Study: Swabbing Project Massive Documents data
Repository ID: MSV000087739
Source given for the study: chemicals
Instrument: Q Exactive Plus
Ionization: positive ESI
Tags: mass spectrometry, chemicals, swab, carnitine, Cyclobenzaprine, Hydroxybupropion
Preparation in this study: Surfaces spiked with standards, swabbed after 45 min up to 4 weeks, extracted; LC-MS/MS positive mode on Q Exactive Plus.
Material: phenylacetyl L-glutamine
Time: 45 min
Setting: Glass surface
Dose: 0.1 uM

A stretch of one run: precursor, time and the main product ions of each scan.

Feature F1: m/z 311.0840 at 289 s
55.055	558
67.055	563
69.034	418
71.050	445
79.055	450
81.070	895
93.070	793
95.049	446
95.086	767
97.065	367
99.044	365
105.070	525
107.086	847
109.065	461
109.101	356
119.086	546
121.101	431
123.081	787
125.096	942
127.112	443
133.101	395
137.060	362
149.096	460
155.107	401
275.201	835
293.175	452
293.211	999
311.087	390

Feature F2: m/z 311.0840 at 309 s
55.055	604
67.055	747
69.034	445
71.050	448
71.086	438
79.055	648
81.070	940
91.055	477
93.070	877
95.050	481
95.086	840
99.045	808
105.070	513
107.086	929
109.065	448
109.102	461
111.081	443
119.086	548
123.081	774
125.096	948
127.112	410
133.101	492
149.096	417
151.112	469
155.107	402
275.200	999
293.175	444
293.211	873

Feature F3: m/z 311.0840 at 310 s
55.055	627
67.055	700
69.034	463
69.071	508
71.050	453
79.055	508
81.070	935
93.070	899
95.050	464
95.086	911
97.065	428
99.044	599
99.081	420
105.070	658
107.086	882
109.102	489
111.081	547
119.086	499
121.101	455
123.081	723
125.096	999
127.112	406
133.101	472
155.107	393
183.102	393
275.201	846
293.175	534
293.211	861

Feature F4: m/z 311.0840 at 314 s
55.055	524
67.055	646
69.034	590
69.071	414
71.050	594
81.070	772
85.065	391
91.055	388
93.070	917
95.049	455
95.086	881
97.065	409
99.044	930
99.081	443
105.070	457
107.086	995
109.065	517
109.101	558
119.086	496
123.081	824
125.096	762
127.112	479
135.117	394
137.060	394
155.107	455
275.201	775
293.175	433
293.211	999

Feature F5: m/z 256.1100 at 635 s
70.100	999
149.083	527
154.810	261
157.129	255
173.082	407
214.110	275
215.104	390
216.111	493

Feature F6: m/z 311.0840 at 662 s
66.950	328
85.076	382
110.071	999
177.114	352
227.104	392
268.131	596
269.151	377
270.144	634

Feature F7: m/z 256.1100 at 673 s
70.100	429
85.077	145
88.927	126
99.067	146
108.055	146
110.072	999
111.080	250
122.071	196
135.067	228
136.088	156
137.083	486
147.067	174
148.087	184
149.082	579
151.099	156
161.083	156
162.077	160
173.083	383
174.078	261
188.093	244
190.110	167
214.109	523
215.103	751
216.112	481
229.120	448
239.104	191
249.234	137

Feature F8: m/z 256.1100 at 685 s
70.099	361
95.061	315
110.031	158
110.071	999
111.079	356
120.056	295
122.072	248
123.067	244
135.067	346
146.071	184
147.065	210
149.082	549
173.083	409
174.077	231
174.090	261
176.093	309
188.094	397
207.099	161
213.875	158
214.109	604
215.104	695
216.113	244
229.119	252

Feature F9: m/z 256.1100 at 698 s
70.100	999
70.104	336
79.012	234
81.045	409
110.071	504
111.079	365
135.066	353
137.082	436
146.071	313
147.067	383
149.082	310
170.796	285
173.082	433
174.078	598
176.093	401
187.098	309
214.109	545
215.104	439
229.119	301

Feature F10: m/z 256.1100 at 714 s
70.101	999
110.071	640
111.079	303
112.086	242
137.082	296
146.072	375
149.082	504
173.083	314
174.077	392
214.108	506
215.104	450
239.108	301
